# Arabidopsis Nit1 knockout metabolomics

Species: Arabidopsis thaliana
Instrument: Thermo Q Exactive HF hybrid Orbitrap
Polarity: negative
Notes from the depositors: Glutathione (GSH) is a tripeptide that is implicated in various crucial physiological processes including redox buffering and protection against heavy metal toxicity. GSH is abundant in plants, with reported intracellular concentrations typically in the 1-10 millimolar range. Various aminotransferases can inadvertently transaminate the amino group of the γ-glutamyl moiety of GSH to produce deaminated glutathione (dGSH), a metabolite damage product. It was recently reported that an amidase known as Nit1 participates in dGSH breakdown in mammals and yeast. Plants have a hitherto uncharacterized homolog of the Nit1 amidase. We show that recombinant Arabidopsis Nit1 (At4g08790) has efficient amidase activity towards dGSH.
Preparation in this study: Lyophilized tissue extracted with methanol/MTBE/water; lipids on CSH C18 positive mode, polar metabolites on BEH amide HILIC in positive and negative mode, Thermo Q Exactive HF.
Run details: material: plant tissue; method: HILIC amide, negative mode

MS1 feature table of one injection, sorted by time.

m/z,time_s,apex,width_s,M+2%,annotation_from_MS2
593.1521,355,5.5e6,3,7,
477.0645,359,3.7e7,3,8,
96.9588,360,2.6e7,2,-,
339.0721,361,3.2e8,7,2,Sinapoyl malate; C15H16O9 [M-H]-
223.0608,361,1.6e8,7,1,
679.1528,361,2.7e7,7,8,
299.9854,361,1.2e7,3,9,
437.0397,361,8.1e6,4,4,C15H17O13S-
194.9269,361,6.0e6,3,-,
61.9870,361,4.0e6,2,-,
419.0293,361,3.8e6,4,-,
149.0233,361,3.6e6,7,-,
84.7677,361,3.4e6,4,-,
447.0539,361,1.6e8,3,8,
406.0308,362,3.4e6,2,13,3-Methylthio-n-propyl glucosinolate; C11H21NO9S3 [M-H]-
128.0343,363,3.0e6,2,-,
531.0996,364,7.7e6,10,6,
61.9870,364,6.9e6,3,-,
61.9870,369,1.2e7,4,-,
61.9870,372,1.2e7,2,-,
61.9870,372,1.1e7,6,-,
61.9870,375,1.1e7,5,-,
61.9870,376,9.6e6,1,-,
531.1473,381,3.0e6,2,5,
254.0154,383,1.8e7,29,-,
228.0372,385,5.1e6,7,-,C6H6N5O5-
339.1086,390,3.8e6,4,-,
61.9870,391,1.2e7,5,-,
492.1041,395,3.7e7,3,12,(Methylsulfinyl)octyl glucosinolate; C16H31NO10S3 [M-H]-
61.9870,395,4.6e6,4,-,
160.8411,397,1.1e7,3,-,
94.9238,397,2.8e6,1,-,
187.0372,397,3.7e6,3,32,
94.9238,398,3.0e6,2,-,
208.9342,398,2.7e6,3,-,
226.9961,399,9.3e7,4,34,
339.0723,399,3.4e7,4,2,
339.1085,399,2.1e7,3,2,
223.0609,399,1.8e7,4,1,
505.1358,399,1.5e7,4,5,
160.8411,399,1.1e7,2,95,
99.0075,399,6.8e6,4,2,
173.0084,399,6.3e6,4,-,
92.9268,399,4.7e6,4,-,
208.9854,399,4.4e6,4,-,
142.9976,399,4.2e6,4,-,C5H3O5-
134.8936,399,4.0e6,6,-,
129.0182,399,3.7e6,4,-,C5H5O4-
111.0076,399,3.1e6,4,-,
164.8353,399,3.1e6,5,-,
218.0303,399,5.6e6,5,-,
191.0191,399,4.1e6,5,-,C6H7O7-
128.0342,399,3.8e6,46,-,
94.9238,399,3.7e6,1,-,
61.9870,400,8.7e6,5,-,
255.8222,400,4.1e6,5,-,
257.8193,400,4.0e6,5,-,
197.8074,401,1.3e7,8,51,
195.8104,401,1.0e7,8,-,
285.0617,401,3.7e7,3,2,
571.1312,401,5.0e6,2,6,
348.0575,401,4.1e6,3,-,
61.9870,402,7.3e6,3,-,
141.0659,403,2.8e6,2,-,
169.0399,404,9.7e6,2,-,
164.0708,406,3.4e6,3,-,C9H11NO2 [M-H]-
464.8052,410,4.3e6,6,36,
548.7670,410,2.9e6,6,44,
128.9584,412,1.4e8,6,8,
296.8823,412,1.8e7,6,-,
380.8438,412,1.0e7,6,-,
212.9205,412,7.2e6,6,14,
298.8802,412,3.7e6,6,7,
382.8418,412,2.7e6,6,-,
61.9870,421,3.5e6,3,-,
61.9871,421,3.8e6,2,-,
61.9870,426,6.5e6,6,-,
61.9870,428,5.7e6,2,-,
61.9870,430,8.4e6,4,-,
146.9649,430,3.2e6,4,-,
61.9870,431,7.7e6,2,-,
146.9649,432,4.4e6,2,-,
146.9649,435,5.1e6,2,-,
61.9870,439,1.5e7,4,-,
146.9649,439,6.9e6,4,-,
61.9870,441,1.6e7,2,-,
61.9870,442,1.9e7,3,-,
61.9870,443,1.5e7,2,-,
179.0554,444,5.6e6,12,-,
89.0232,444,2.8e6,12,-,
242.0516,445,1.0e7,12,2,
215.0324,445,7.9e6,12,34,
61.9870,446,2.2e7,2,-,
61.9870,448,1.9e7,2,1,
146.9649,448,7.7e6,7,-,
61.9871,449,1.3e7,2,-,
146.9649,451,8.2e6,4,-,
254.0154,452,9.7e6,4,2,
450.0571,452,4.5e6,3,13,
226.9961,452,2.9e6,4,31,
129.0182,454,3.9e6,2,-,C5H5O4-
238.0355,455,6.1e6,2,-,C10H8NO6-
122.0236,455,4.9e6,2,-,
89.0231,456,6.1e6,2,-,
225.0613,456,5.5e6,2,-,
142.9976,456,5.3e6,3,-,C5H3O5-
119.0338,456,3.9e6,2,-,C4H7O4-
113.0232,456,3.2e6,2,-,
112.9844,457,2.0e7,4,1,
179.0553,457,1.4e7,3,1,
436.0413,457,2.5e7,5,12,Glucoraphanin; C12H23NO10S3 [M-H]-
128.0342,457,9.0e6,6,-,
163.0603,457,4.9e6,4,-,C6H11O5-
323.1349,457,3.6e6,5,2,
422.0259,457,3.1e6,5,13,Glucoiberin; C11H21NO10S3 [M-H]-
175.0239,458,3.1e8,6,1,
87.0075,458,3.0e6,4,-,
238.0355,458,9.2e6,4,-,C10H8NO6-
122.0236,458,7.6e6,4,-,
71.0125,458,4.8e6,5,-,
85.0282,458,2.8e6,2,-,
115.0025,459,6.0e7,4,1,
173.0084,459,2.0e7,4,2,C6H5O6-
129.0182,459,9.7e6,4,1,C5H5O4-
145.0132,459,7.3e6,4,-,C5H5O5-
231.0144,459,6.3e6,3,-,C8H7O8-
172.0972,459,4.2e6,4,-,
101.0232,459,3.3e6,6,-,
351.0571,459,2.7e6,3,-,C12H15O12-
105.0181,459,3.8e6,6,-,
133.0131,460,4.5e7,3,1,C4H5O5-
61.9870,460,1.2e7,2,-,
146.9649,461,3.7e6,5,-,
61.9870,462,1.4e7,1,-,
272.0625,462,1.2e7,2,2,
254.0154,462,2.8e6,3,2,
245.0433,462,2.7e6,2,31,
130.9911,462,2.6e7,3,-,
61.9870,464,9.1e6,2,-,
61.9870,466,5.7e6,2,-,
61.9871,471,4.2e6,3,-,
61.9870,473,5.3e6,3,-,
134.0165,475,3.1e6,3,-,
217.9915,475,3.3e6,19,-,
340.0522,477,4.0e6,2,3,
115.0025,478,1.9e7,4,1,
149.0445,478,5.2e6,3,-,
133.0131,479,2.8e8,4,1,C4H5O5-
61.9870,479,8.6e6,5,-,
146.9649,479,5.3e6,3,-,
135.0287,479,5.0e6,3,-,
88.0391,479,3.6e6,3,-,
134.0166,481,3.5e6,2,-,
302.0730,484,4.1e6,3,4,
209.0662,488,2.6e7,4,1,C7H13O7-
134.0165,488,7.8e6,5,-,
61.9870,488,6.6e6,12,-,
146.9649,488,4.0e6,2,-,
135.0287,488,3.3e6,6,-,
118.0498,488,4.9e7,3,1,
61.9870,495,5.2e6,3,-,
146.9649,496,2.7e6,5,-,
231.9314,498,7.2e6,4,-,
134.0165,498,7.1e6,4,-,
387.1145,499,1.6e8,3,4,
404.1046,499,8.7e7,3,3,
341.1089,499,5.5e7,3,3,
475.1307,499,2.3e7,3,2,
683.2262,499,1.1e7,2,8,
377.0858,499,4.6e6,4,31,
61.9870,499,4.2e6,4,-,
551.1835,499,4.1e6,3,4,
507.1569,499,2.7e6,3,7,
134.0167,500,4.1e6,3,-,
224.0561,502,5.4e6,4,1,
313.1143,503,4.1e6,3,3,
376.1098,504,6.8e6,3,3,
491.0942,507,7.1e6,2,-,
245.0430,508,1.9e8,3,2,
145.0608,508,3.9e8,3,1,
127.0502,508,1.7e7,3,-,C5H7N2O2-
61.9870,508,1.4e7,5,-,
115.0025,508,1.3e7,4,-,
128.0342,508,8.6e6,3,-,C5H6NO3-
402.1649,508,5.2e6,2,-,
302.1012,508,5.0e6,3,-,
291.1312,508,3.7e6,2,-,C10H19N4O6-
150.0922,509,9.9e6,3,-,
134.0167,509,4.0e6,4,-,
227.0228,510,7.6e6,4,4,
337.0778,510,4.4e7,3,3,
175.0465,512,2.6e7,3,1,C4H8N4O4 [M-H]-
132.0404,512,1.2e7,3,-,
351.1020,512,1.1e7,2,-,C8H15N8O8-
89.0344,512,7.5e6,3,-,
191.0555,512,3.5e6,3,-,C7H11O6-
104.0341,513,5.5e7,3,1,
146.0448,513,2.0e7,2,1,
165.0396,513,1.4e7,9,1,
134.0165,513,7.7e6,9,-,
